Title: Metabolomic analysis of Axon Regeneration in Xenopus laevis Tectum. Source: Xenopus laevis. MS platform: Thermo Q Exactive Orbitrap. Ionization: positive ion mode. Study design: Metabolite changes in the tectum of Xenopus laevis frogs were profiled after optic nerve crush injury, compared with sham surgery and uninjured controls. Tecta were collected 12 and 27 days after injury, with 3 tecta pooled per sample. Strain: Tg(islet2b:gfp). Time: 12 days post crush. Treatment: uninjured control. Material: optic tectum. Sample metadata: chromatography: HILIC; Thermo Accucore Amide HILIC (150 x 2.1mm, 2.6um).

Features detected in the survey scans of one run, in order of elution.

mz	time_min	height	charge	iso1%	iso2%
198.087	2.79	5.6e4	-	-	-
132.076	2.79	5.6e4	-	-	-
269.214	2.79	5.0e4	-	-	-
528.270	2.80	1.9e5	1	27	-
763.508	2.80	1.0e5	-	-	-
80.037	2.82	4.3e4	-	-	-
428.372	2.87	7.7e4	-	-	-
136.050	2.89	3.7e5	-	-	-
738.504	2.89	3.4e5	-	-	-
768.552	2.89	3.3e5	1	54	-
208.117	2.89	3.0e5	-	-	-
740.521	2.89	2.6e5	1	44	-
700.525	2.89	2.4e5	-	-	-
728.557	2.89	2.3e5	-	-	-
762.504	2.89	2.3e5	-	-	-
236.150	2.89	2.0e5	-	-	-
314.340	2.89	1.6e5	-	-	-
788.520	2.89	1.3e5	-	-	-
726.541	2.89	1.2e5	1	44	-
736.488	2.89	1.0e5	-	-	-
531.289	2.89	9.2e4	-	-	-
753.560	2.89	8.2e4	-	-	-
160.096	2.89	7.6e4	-	-	-
304.247	2.89	7.4e4	-	-	-
84.946	2.89	6.9e4	-	-	-
430.387	2.89	6.5e4	-	-	-
244.263	2.89	6.2e4	-	-	-
70.066	2.89	6.0e4	-	-	-
180.174	2.89	6.0e4	-	-	-
108.057	2.89	5.2e4	-	-	-
328.320	2.89	4.8e4	-	-	-
88.060	2.89	4.8e4	-	-	-
125.071	2.89	4.4e4	-	-	-
106.053	2.91	7.7e4	-	-	-
95.062	2.91	6.1e4	-	-	-
89.098	2.91	3.4e4	-	-	-
389.299	2.93	6.9e4	-	-	-
238.128	2.93	5.3e4	-	-	-
102.066	2.93	4.5e4	-	-	-
729.560	2.94	1.3e5	-	-	-
402.356	2.94	9.2e4	-	-	-
578.903	2.94	7.1e4	-	-	-
778.572	2.94	6.2e4	-	-	-
128.107	2.94	5.9e4	-	-	-
376.283	2.94	5.6e4	-	-	-
200.164	2.94	5.1e4	-	-	-
120.081	2.94	5.0e4	-	-	-
294.226	2.94	4.9e4	-	-	-
356.278	2.94	4.9e4	-	-	-
725.528	2.94	4.8e4	-	-	-
146.980	2.94	4.7e4	-	-	-
211.136	2.94	4.5e4	-	-	-
134.081	2.96	2.4e5	-	-	-
176.091	2.96	8.4e4	-	-	-
126.066	2.96	4.2e4	-	-	-
266.195	2.96	4.2e4	-	-	-
162.076	2.96	3.7e4	-	-	-
108.081	2.98	6.6e4	-	-	-
169.097	2.98	5.9e4	-	-	-
384.346	2.98	5.8e4	-	-	-
278.232	2.98	5.1e4	-	-	-
95.024	3.00	5.2e5	-	-	-
96.058	3.00	1.0e5	-	-	-
76.076	3.00	7.0e4	-	-	-
90.055	3.00	6.7e4	-	-	-
237.030	3.00	4.7e4	-	-	-
112.051	3.00	4.4e4	-	-	-
139.069	3.01	1.1e5	-	-	-
739.508	3.05	1.5e5	-	-	-
142.122	3.05	1.2e5	-	-	-
140.107	3.05	4.3e4	-	-	-
286.309	3.07	5.3e5	1	19	-
166.072	3.07	4.5e5	-	-	-
182.190	3.07	4.4e5	1	13	-
250.104	3.07	2.2e5	-	-	-
285.327	3.07	1.6e5	-	-	-
229.271	3.07	1.1e5	-	-	-
701.529	3.07	1.1e5	-	-	-
362.368	3.07	5.6e4	-	-	-
83.059	3.08	4.2e5	-	-	-
351.200	3.08	1.2e5	-	-	-
306.305	3.08	1.0e5	-	-	-
300.308	3.08	1.0e5	-	-	-
786.493	3.08	7.4e4	-	-	-
83.052	3.10	1.0e5	-	-	-
445.287	3.12	5.0e5	2	44	-
423.274	3.12	4.3e5	2	31	-
226.128	3.12	7.5e4	-	-	-
840.546	3.12	6.6e4	-	-	-
313.320	3.14	5.3e5	1	21	-
258.278	3.14	5.3e5	1	16	-
271.273	3.14	4.7e5	1	17	-
233.201	3.14	4.7e5	1	20	-
139.123	3.14	4.1e5	-	-	-
230.247	3.14	3.9e5	-	-	-
88.112	3.14	3.7e5	-	-	-
285.289	3.14	3.6e5	-	-	-
349.212	3.14	3.6e5	-	-	-
312.289	3.14	2.2e5	-	-	-
184.171	3.14	1.8e5	-	-	-
360.237	3.14	1.4e5	-	-	-
244.226	3.14	1.4e5	-	-	-
369.383	3.14	1.3e5	-	-	-
213.138	3.14	1.0e5	-	-	-
153.138	3.14	1.0e5	-	-	-
155.154	3.14	9.7e4	-	-	-
71.082	3.14	9.7e4	-	-	-
99.055	3.14	8.5e4	-	-	-
179.154	3.14	8.5e4	-	-	-
332.270	3.14	8.2e4	-	-	-
702.541	3.14	8.1e4	-	-	-
318.278	3.15	3.9e5	-	-	-
282.315	3.15	3.5e5	-	-	-
209.164	3.15	2.5e5	-	-	-
270.278	3.15	2.1e5	-	-	-
167.154	3.15	2.1e5	-	-	-
338.260	3.15	2.1e5	-	-	-
273.166	3.15	1.7e5	-	-	-
334.286	3.15	1.7e5	-	-	-
378.197	3.15	1.6e5	-	-	-
555.362	3.15	1.5e5	-	-	-
170.155	3.15	1.2e5	-	-	-
188.164	3.15	1.0e5	-	-	-
368.288	3.15	9.8e4	-	-	-
438.377	3.15	7.2e4	-	-	-
165.138	3.15	6.1e4	-	-	-
207.075	3.15	6.1e4	-	-	-
203.995	3.15	5.4e4	-	-	-
84.508	3.20	3.5e5	-	-	-
92.508	3.20	7.5e4	-	-	-
251.204	3.20	5.5e4	-	-	-
134.081	3.22	1.9e5	-	-	-
86.951	3.22	9.4e4	-	-	-
229.133	3.24	2.6e5	-	-	-
186.148	3.24	1.8e5	-	-	-
531.289	3.24	6.9e4	-	-	-
97.617	3.24	5.6e4	-	-	-
193.143	3.24	4.6e4	-	-	-
852.551	3.26	5.3e5	1	60	-
790.572	3.26	4.8e5	1	48	-
811.602	3.26	4.4e5	1	26	-
830.567	3.26	3.5e5	1	54	-
916.565	3.26	3.5e5	1	52	13
89.729	3.26	3.4e5	-	-	-
467.300	3.26	2.9e5	-	-	-
766.573	3.26	2.4e5	-	-	-
508.302	3.26	2.4e5	-	-	-
86.727	3.26	2.4e5	-	-	-
828.551	3.26	2.2e5	1	60	-
86.951	3.26	2.2e5	-	-	-
89.617	3.26	2.2e5	-	-	-
764.556	3.26	2.1e5	-	-	-
214.181	3.26	2.1e5	-	-	-
92.508	3.26	1.5e5	-	-	-
816.587	3.26	1.2e5	1	42	-
89.841	3.26	1.2e5	-	-	-
89.394	3.26	1.1e5	-	-	-
802.535	3.26	1.1e5	-	-	-
86.838	3.26	1.1e5	-	-	-
87.062	3.26	8.6e4	-	-	-
89.841	3.26	8.5e4	-	-	-
92.620	3.26	7.0e4	-	-	-
92.732	3.26	6.9e4	-	-	-
89.098	3.26	4.0e4	-	-	-
784.573	3.27	4.6e5	-	-	-
83.047	3.27	5.9e4	-	-	-
146.081	3.27	5.1e4	-	-	-
322.294	3.29	4.9e4	-	-	-
81.170	3.31	9.5e4	-	-	-
81.393	3.33	2.1e5	-	-	-
788.605	3.33	1.4e5	-	-	-
120.081	3.34	4.2e4	-	-	-
796.609	3.36	8.7e4	-	-	-
482.286	3.36	6.1e4	-	-	-
464.312	3.38	5.3e5	-	-	-
115.087	3.38	5.2e4	-	-	-
89.953	3.40	6.0e4	-	-	-
83.074	3.40	5.4e4	-	-	-
753.523	3.40	5.3e4	-	-	-
779.539	3.41	4.3e5	-	-	-
84.620	3.41	4.2e5	-	-	-
772.619	3.41	4.1e5	1	45	-
136.112	3.41	4.0e5	-	-	-
960.591	3.41	3.0e5	-	-	-
84.284	3.41	2.6e5	-	-	-
789.618	3.41	2.6e5	-	-	-
747.571	3.41	2.0e5	-	-	-
142.159	3.41	1.8e5	-	-	-
622.406	3.41	1.6e5	-	-	-
755.539	3.41	1.5e5	-	-	-
744.552	3.41	1.5e5	1	43	-
767.575	3.41	1.3e5	-	-	-
480.270	3.41	1.2e5	-	-	-
770.604	3.41	1.2e5	-	-	-
742.572	3.41	1.1e5	-	-	-
86.838	3.41	1.1e5	-	-	-
620.390	3.41	1.1e5	-	-	-
81.617	3.41	1.1e5	-	-	-
690.541	3.41	1.1e5	-	-	-
772.582	3.41	1.0e5	-	-	-
